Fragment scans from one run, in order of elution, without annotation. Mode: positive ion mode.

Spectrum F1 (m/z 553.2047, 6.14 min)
# strong, >25%
133.085	149.057	164.101	177.109	178.115	218.140	227.128	267.170	291.214	363.169	393.209	451.202	537.341	551.312

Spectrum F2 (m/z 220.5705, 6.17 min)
# strong, >25%
105.031	163.075	215.014
# weak, <25%
104.988	160.993	164.069	191.137	203.172

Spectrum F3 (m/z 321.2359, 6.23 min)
# strong, >25%
321.239
# weak, <25%
136.988	173.935	175.834	187.947	246.233	263.251	263.271	275.194	276.199	281.249	302.210	305.212	319.231

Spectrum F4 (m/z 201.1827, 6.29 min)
# strong, >25%
89.053	97.063	117.093	153.920

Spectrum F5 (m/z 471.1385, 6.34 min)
# strong, >25%
471.137
# weak, <25%
85.098	133.078	165.084	165.120	177.093	193.084	209.118	210.121	263.148	279.213	453.322	469.301	469.357

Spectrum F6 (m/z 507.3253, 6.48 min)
# strong, >25%
507.332
# weak, <25%
85.099	89.054	97.105	113.130	133.084	164.072	177.115	221.109	221.136	235.086	283.174	327.204	375.204

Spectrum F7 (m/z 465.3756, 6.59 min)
# strong, >25%
89.055	133.086	177.112	283.175	465.371
# weak, <25%
133.068	195.124	271.255	272.259	284.184	289.169	421.332	463.258	463.322

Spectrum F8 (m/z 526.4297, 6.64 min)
# strong, >25%
509.401	510.402	526.425
# weak, <25%
117.091	133.083	134.082	177.110	183.206	271.273	315.282	327.197	421.352	465.366

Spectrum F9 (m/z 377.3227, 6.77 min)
# strong, >25%
133.084	195.121	377.321
# weak, <25%
89.059	151.095	177.110	183.206	196.124

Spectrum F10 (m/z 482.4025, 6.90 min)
# strong, >25%
283.175	465.381	466.374
# weak, <25%
122.059	133.085	177.108	183.212	199.126	243.080	421.337	421.363	444.305	449.349	479.388

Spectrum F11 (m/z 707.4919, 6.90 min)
# strong, >25%
365.133	707.493
# weak, <25%
159.094	160.983	221.149	239.137	355.287	366.136	688.440	703.524	704.554	705.381	705.426	705.464

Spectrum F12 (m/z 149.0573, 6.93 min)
# strong, >25%
105.033	149.059

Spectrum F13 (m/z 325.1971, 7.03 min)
# strong, >25%
325.196
# weak, <25%
184.188	186.218	211.173	213.992	225.236	226.872	267.161	279.151	279.255	289.183	307.279	321.158	323.267

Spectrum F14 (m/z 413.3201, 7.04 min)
# strong, >25%
413.321
# weak, <25%
107.075	130.044	131.084	133.097	148.057	169.098	175.074	187.140	195.117	215.134	233.086	242.102	369.193

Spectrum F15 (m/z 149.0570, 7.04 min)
# strong, >25%
105.034	149.059
# weak, <25%
105.018

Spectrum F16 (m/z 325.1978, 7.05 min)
# strong, >25%
325.196
# weak, <25%
83.083	129.045	145.073	157.121	175.072	179.071	209.188	269.100	269.124	301.058	307.178	307.267	323.196

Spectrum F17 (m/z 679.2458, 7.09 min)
# strong, >25%
337.100	365.131	677.477
# weak, <25%
338.071	338.113	366.135	367.134

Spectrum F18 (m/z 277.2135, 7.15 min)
# strong, >25%
149.022	176.955	213.849	235.199
# weak, <25%
261.158

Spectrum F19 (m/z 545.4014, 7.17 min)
# strong, >25%
545.399
# weak, <25%
117.090	128.120	133.079	231.155	233.075	255.167	337.066	337.107	338.106	367.103	542.341	543.326	543.370

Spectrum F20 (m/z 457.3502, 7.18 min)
# strong, >25%
457.350
# weak, <25%
111.119	161.076	199.762	249.110	252.128	318.199	325.292	327.140	341.285	421.290	421.342	439.356	455.341

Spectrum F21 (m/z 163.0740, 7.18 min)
# strong, >25%
105.031	163.073

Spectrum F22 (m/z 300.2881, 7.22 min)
# strong, >25%
300.284
# weak, <25%
83.079	125.127	139.140	155.145	169.033	169.050	194.192	212.138	239.222	257.224	271.175	282.248	282.291

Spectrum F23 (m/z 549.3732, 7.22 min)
# strong, >25%
337.103	549.371
# weak, <25%
125.100	233.072	249.144	251.143	337.047	338.103	339.180	437.401	546.368	546.415	547.357	547.409

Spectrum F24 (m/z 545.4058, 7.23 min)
# strong, >25%
227.073	337.104	413.367	447.293	527.410
# weak, <25%
133.073	217.182	233.077	235.178	339.114	356.262	388.204	483.221	543.328

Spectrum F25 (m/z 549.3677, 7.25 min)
# strong, >25%
337.103	549.374
# weak, <25%
105.028	181.069	195.099	262.116	334.191	338.102	449.224	497.306	546.300	546.387	547.307	547.355

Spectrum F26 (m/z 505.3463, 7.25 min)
# strong, >25%
505.342
# weak, <25%
101.057	123.117	160.052	161.097	164.117	220.129	322.103	337.171	371.240	461.287	461.841	502.359	503.381

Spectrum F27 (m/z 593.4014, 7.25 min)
# strong, >25%
411.357	412.367	590.434	591.433	593.400
# weak, <25%
123.114	281.132	393.338	394.343	395.348	413.360	413.388	591.318	591.378

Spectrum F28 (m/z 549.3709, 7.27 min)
# strong, >25%
337.104	546.395	549.378
# weak, <25%
162.133	207.135	222.154	233.066	234.074	307.133	331.240	338.100	546.303	547.371	547.418

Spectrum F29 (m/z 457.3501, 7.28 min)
# strong, >25%
439.356	455.342	457.352
# weak, <25%
134.075	299.218	396.363	413.375	414.370	419.332	421.339	422.353	437.337	440.356	455.254

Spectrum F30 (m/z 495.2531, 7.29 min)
# strong, >25%
495.248
# weak, <25%
133.086	197.118	250.140	257.046	337.107	337.251	365.190	439.178	440.196	441.202	479.395	492.445	493.337

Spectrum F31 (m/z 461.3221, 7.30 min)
# strong, >25%
461.322
# weak, <25%
95.076	131.078	154.069	157.042	175.144	243.200	427.337	441.356	458.334	458.384	459.239	459.328	459.345

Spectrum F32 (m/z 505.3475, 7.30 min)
# strong, >25%
502.383	505.344
# weak, <25%
93.074	177.116	237.167	247.211	315.270	319.245	391.257	459.310	502.252	503.276	503.360	503.384

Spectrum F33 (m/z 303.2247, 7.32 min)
# strong, >25%
303.222
# weak, <25%
83.087	95.048	145.083	146.076	160.124	201.151	257.227	271.145	276.088	301.115

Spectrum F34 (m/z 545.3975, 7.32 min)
# strong, >25%
151.100	165.102	227.112	337.038	337.102	338.107	361.214	371.289	383.283	478.178	509.409	542.340	543.348	543.419

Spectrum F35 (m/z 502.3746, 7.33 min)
# strong, >25%
502.370
# weak, <25%
121.035	127.101	163.065	174.052	175.125	207.091	272.148	315.175	483.351	499.263	499.347	499.383	500.370

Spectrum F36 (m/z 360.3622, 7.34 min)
# strong, >25%
91.052	163.074	164.079	268.297
# weak, <25%
136.102	149.045	163.150	176.142	183.212	269.301	303.218	333.296	335.215	358.306

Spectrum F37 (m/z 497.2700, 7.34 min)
# strong, >25%
495.261	497.272
# weak, <25%
107.079	151.110	161.130	177.058	245.128	261.109	277.196	330.081	365.186	366.172	441.199	495.339

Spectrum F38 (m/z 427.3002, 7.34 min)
# strong, >25%
427.304
# weak, <25%
81.067	151.141	186.120	197.156	226.161	240.177	269.168	281.241	303.670	383.314	411.325	411.368	425.317

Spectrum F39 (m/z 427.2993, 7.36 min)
# strong, >25%
91.053	121.105	135.082	175.115	177.072	185.134	191.139	222.200	238.058	246.045	269.122	289.211	332.171	425.346

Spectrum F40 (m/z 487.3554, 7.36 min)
# strong, >25%
485.341	487.360
# weak, <25%
109.082	133.088	161.102	176.087	178.077	189.113	233.060	255.099	263.230	322.201	352.251	399.306

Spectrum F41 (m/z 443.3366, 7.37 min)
# strong, >25%
109.079	119.086	125.056	143.008	151.155	195.123	198.110	283.243	287.109	315.077	333.098	389.171	441.277	441.329

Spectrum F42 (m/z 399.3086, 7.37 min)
# strong, >25%
399.307
# weak, <25%
147.112	175.112	205.197	213.141	238.149	263.235	277.098	361.303	363.294	365.316	379.332	397.256	397.299

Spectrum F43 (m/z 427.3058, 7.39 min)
# strong, >25%
425.284

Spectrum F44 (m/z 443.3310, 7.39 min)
# strong, >25%
443.330
# weak, <25%
105.069	199.100	207.068	243.121	279.272	327.286	339.260	386.350	403.362	405.300	425.364	441.319	441.406

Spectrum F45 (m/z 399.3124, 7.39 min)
# strong, >25%
93.069	113.103	115.073	171.094	187.148	196.074	202.078	205.155	246.223	296.289	298.210	337.104	381.320	397.296

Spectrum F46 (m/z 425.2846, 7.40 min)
# strong, >25%
425.281
# weak, <25%
95.091	169.090	180.991	233.223	237.047	259.238	293.021	293.106	349.177	367.162	407.362	423.232	423.311

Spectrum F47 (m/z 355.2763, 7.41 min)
# strong, >25%
177.017	331.300	353.306
# weak, <25%
109.099	121.098	129.073	165.164	221.219	233.063	240.223	270.212	332.309	335.300	336.280

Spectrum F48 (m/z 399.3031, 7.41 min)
# strong, >25%
96.093	184.084	213.149	219.175	241.193	275.271	291.093	355.249	379.322	383.302	397.286	397.316	397.359
# weak, <25%
291.168

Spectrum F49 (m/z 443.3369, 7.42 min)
# strong, >25%
441.321	443.332
# weak, <25%
109.108	143.075	175.141	189.158	300.252	389.174	400.342	407.342	424.359	425.315	425.375	426.319

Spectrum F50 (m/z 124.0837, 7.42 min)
# strong, >25%
124.087
# weak, <25%
124.011

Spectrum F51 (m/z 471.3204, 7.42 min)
# strong, >25%
451.334	469.301	471.322
# weak, <25%
145.051	189.110	223.110	261.116	265.260	291.273	399.248	412.380	468.389	469.367	469.446

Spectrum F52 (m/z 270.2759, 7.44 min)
# strong, >25%
270.277
# weak, <25%
111.108	123.105	135.117	153.101	161.099	191.153	195.144	211.097	233.207	234.227	251.199	251.222	268.259

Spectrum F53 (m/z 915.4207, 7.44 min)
# strong, >25%
601.307	602.312
# weak, <25%
259.034	315.093	499.250	603.315

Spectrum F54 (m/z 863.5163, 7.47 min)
# strong, >25%
863.522
# weak, <25%
164.110	209.087	233.169	259.095	309.263	310.180	334.144	381.162	417.239	433.305	576.304	601.309	859.529

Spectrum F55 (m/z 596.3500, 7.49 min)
# strong, >25%
149.057	153.003	180.986	216.983	234.989	262.980	264.002	449.194	579.252	579.286	579.330	580.342
# weak, <25%
133.042	505.256

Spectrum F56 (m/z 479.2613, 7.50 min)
# strong, >25%
479.256
# weak, <25%
91.054	97.063	110.104	125.085	145.106	154.128	213.114	322.165	368.145	423.192	424.180	477.274	477.366

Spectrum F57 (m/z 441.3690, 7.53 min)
# strong, >25%
135.110	141.093	159.118	161.129	175.152	177.161	201.162	203.178	327.257	405.344	421.353	423.355	425.363	441.366

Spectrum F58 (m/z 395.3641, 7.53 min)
# strong, >25%
201.158	395.359
# weak, <25%
95.092	113.132	132.092	145.088	157.083	185.010	185.128	247.226	251.144	313.239	339.178	393.301

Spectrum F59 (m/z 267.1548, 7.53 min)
# strong, >25%
154.087	249.142
# weak, <25%
251.161

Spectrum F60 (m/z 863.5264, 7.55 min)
# strong, >25%
863.525
# weak, <25%
171.107	247.225	275.198	313.239	358.263	401.272	415.229	459.193	664.398	859.549	860.447	861.493	861.570

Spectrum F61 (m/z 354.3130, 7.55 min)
# strong, >25%
97.102	107.051	162.105	169.193	222.062	225.178	238.143	283.172	295.264	303.299	324.285	326.954	331.294	331.325

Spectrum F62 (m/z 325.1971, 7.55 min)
# strong, >25%
325.200
# weak, <25%
89.003	95.081	158.985	226.242	279.240	323.098	323.302

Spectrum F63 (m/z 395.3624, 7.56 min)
# strong, >25%
93.063	98.110	99.054	105.071	133.102	159.112	161.134	173.131	180.175	187.140	221.205	247.242	275.285	393.346

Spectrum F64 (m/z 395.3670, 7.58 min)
# strong, >25%
380.284	380.314	395.361
# weak, <25%
133.096	157.101	171.122	173.106	185.123	235.242	257.231	289.224	308.292	339.270	350.301

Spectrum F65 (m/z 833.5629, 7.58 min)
# strong, >25%
175.076	223.135	230.216	233.119	310.284	365.140	583.280	815.533	819.562	830.451	830.489	830.559	830.626	831.524

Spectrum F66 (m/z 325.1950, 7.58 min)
# strong, >25%
325.196
# weak, <25%
137.127	138.064	163.148	171.083	199.166	247.245	253.197	265.245	269.130	305.223	309.181	320.856	323.274

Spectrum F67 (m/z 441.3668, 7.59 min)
# strong, >25%
121.098	163.146	219.176	269.219	327.267	405.334	423.359	424.357	441.364
# weak, <25%
175.156	215.157	217.161	220.164	235.172

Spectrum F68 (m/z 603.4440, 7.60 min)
# strong, >25%
259.031	315.088	527.239	601.305	601.417
# weak, <25%
115.069	179.071	287.108	291.072	349.214	366.123	499.226	600.412	601.170

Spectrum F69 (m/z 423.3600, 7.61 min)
# strong, >25%
180.988	405.361	421.334
# weak, <25%
109.102	143.008	175.144	198.997	261.224	280.229	283.157	285.212	293.112	367.181	421.243

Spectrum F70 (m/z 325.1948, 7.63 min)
# strong, >25%
325.194
# weak, <25%
137.004	169.039	177.054	180.078	205.052	209.189	251.051	251.170	265.246	269.146	307.262	318.257	323.248

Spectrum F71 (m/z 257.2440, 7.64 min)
# strong, >25%
257.244
# weak, <25%
83.074	89.057	97.098	103.074	117.092	139.112	149.132	173.139	181.159	188.169	201.171	219.196	219.218

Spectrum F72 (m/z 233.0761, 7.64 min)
# strong, >25%
233.074
# weak, <25%
215.135

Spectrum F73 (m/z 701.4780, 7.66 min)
# strong, >25%
701.478
# weak, <25%
133.091	249.184	261.099	291.195	300.124	337.016	399.318	574.393	625.336	629.430	698.524	699.426	699.456

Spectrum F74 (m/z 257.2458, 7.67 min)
# strong, >25%
257.242
# weak, <25%
187.155	203.114	214.115

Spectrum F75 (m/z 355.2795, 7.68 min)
# strong, >25%
355.280
# weak, <25%
113.042	121.066	125.122	163.148	168.141	179.138	222.051	241.227	247.150	320.292	332.307	337.325	350.314

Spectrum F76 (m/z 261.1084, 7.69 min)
# strong, >25%
261.106
# weak, <25%
139.533	183.088

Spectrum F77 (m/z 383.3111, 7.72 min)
# strong, >25%
383.311
# weak, <25%
95.015	125.063	158.095	166.090	170.143	191.174	229.071	239.237	329.172	338.308	352.901	358.203	381.323

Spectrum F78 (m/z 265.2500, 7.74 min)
# strong, >25%
95.084	107.083	111.117	121.094	135.109	137.122	137.140	139.118	151.146	163.136	177.174	234.223	247.179	247.246

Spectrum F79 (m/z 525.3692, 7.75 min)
# strong, >25%
523.355	525.373
# weak, <25%
127.077	128.131	149.062	149.123	167.133	195.144	207.048	223.093	225.156	284.269	338.121	364.262

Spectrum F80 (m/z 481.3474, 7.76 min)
# strong, >25%
481.348
# weak, <25%
135.064	180.990	183.104	189.106	227.118	271.202	275.272	379.330	405.346	440.316	443.302	465.376	479.245

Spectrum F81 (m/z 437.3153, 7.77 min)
# strong, >25%
437.320
# weak, <25%
177.086	189.166	203.143	243.164	271.242	278.253	279.236	325.287	339.155	354.228	399.308	435.275	435.362

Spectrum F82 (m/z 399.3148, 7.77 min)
# strong, >25%
97.061	115.075	128.078	147.106	171.121	239.183	253.182	281.275	293.286	298.210	317.279	397.280	397.317	397.451

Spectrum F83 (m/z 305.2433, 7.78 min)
# strong, >25%
305.240
# weak, <25%
145.084	146.074	274.900

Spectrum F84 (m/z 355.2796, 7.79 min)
# strong, >25%
81.010	119.054	154.062	163.119	203.169	213.153	231.218	251.228	320.301	331.282	335.288	337.274	353.249	353.304

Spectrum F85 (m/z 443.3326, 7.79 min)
# strong, >25%
189.138	269.185	409.350	423.334	426.376	427.356	441.321	441.357	443.337
# weak, <25%
157.166	176.121	201.159	299.267	427.266

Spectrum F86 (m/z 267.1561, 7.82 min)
# strong, >25%
169.113

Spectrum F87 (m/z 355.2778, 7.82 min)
# strong, >25%
95.083	112.110	113.074	147.116	157.121	181.156	185.098	235.869	258.099	318.324	319.235	331.307	333.285	338.251

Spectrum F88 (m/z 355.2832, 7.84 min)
# strong, >25%
97.022	117.074	125.134	143.087	161.116	193.008	310.328	314.287	321.312	331.232	331.290	349.301
# weak, <25%
320.091	353.272

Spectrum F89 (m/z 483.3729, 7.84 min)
# strong, >25%
481.361
# weak, <25%
81.068	111.072	117.042	165.095	168.114	183.100	209.109	226.990	240.181	261.214	441.379	449.376	481.286

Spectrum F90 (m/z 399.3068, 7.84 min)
# strong, >25%
399.301
# weak, <25%
95.078	97.062	133.107	162.127	196.048	232.206	285.342	327.259	381.337	397.296	397.323	397.449	397.479

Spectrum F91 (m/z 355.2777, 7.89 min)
# strong, >25%
84.991	149.132	195.138	240.234	241.076	284.269	331.228	331.284	331.303	332.304	337.207	350.336	353.268
# weak, <25%
283.275

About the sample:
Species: Homo sapiens
MS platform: maXis
Run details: extract: 80% methanol; material: skin swab; treatment: decomposition of donor body outdoors; method: reverse phase C18, positive ESI, maXis II; clinical group: deceased
Project: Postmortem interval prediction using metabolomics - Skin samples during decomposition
